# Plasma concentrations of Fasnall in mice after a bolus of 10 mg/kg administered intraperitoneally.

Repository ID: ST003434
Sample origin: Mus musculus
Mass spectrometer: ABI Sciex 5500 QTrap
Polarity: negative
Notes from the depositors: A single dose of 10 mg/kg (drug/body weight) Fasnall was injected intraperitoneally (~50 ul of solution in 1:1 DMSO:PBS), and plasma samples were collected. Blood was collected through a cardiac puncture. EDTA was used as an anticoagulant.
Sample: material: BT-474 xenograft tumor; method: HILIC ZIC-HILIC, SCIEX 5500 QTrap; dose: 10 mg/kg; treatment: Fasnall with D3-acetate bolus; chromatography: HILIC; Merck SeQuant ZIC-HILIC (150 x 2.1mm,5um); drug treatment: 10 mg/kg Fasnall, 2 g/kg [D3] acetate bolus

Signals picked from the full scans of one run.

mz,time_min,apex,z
255.230,1.30,4.8e4,-
253.217,1.30,5.2e3,-
227.202,1.41,4.8e3,-
143.108,1.44,1.5e4,-
269.249,1.44,4.8e3,-
88.052,2.40,8.6e3,-
73.030,2.63,2.1e4,-
59.014,3.02,5.4e5,-
87.009,3.12,6.2e5,-
71.014,3.12,5.3e3,-
44.998,3.57,1.4e6,-
147.045,3.70,7.6e3,-
78.960,4.63,2.2e2,-
78.960,5.08,1.3e2,-
120.012,5.10,5.7e3,-
78.960,5.43,5.3e2,-
78.960,5.63,1.8e2,-
120.012,5.66,1.1e4,-
88.040,6.22,2.8e3,-
102.056,6.28,1.5e4,-
128.035,6.30,3.3e3,-
79.957,6.39,2.0e5,-
88.040,6.48,2.9e3,-
120.012,6.51,1.6e4,-
73.033,6.74,2.1e4,-
120.012,6.77,2.1e4,-
99.009,6.77,2.8e3,-
120.012,7.01,1.7e4,-
88.040,7.23,1.8e3,-
74.007,7.23,1.3e3,-
115.004,7.33,7.0e4,-
71.014,7.33,2.4e4,-
71.014,7.42,1.3e4,-
120.012,7.45,2.5e4,-
120.012,7.55,1.8e4,-
87.009,9.13,1.5e3,-
87.009,10.50,1.2e3,-
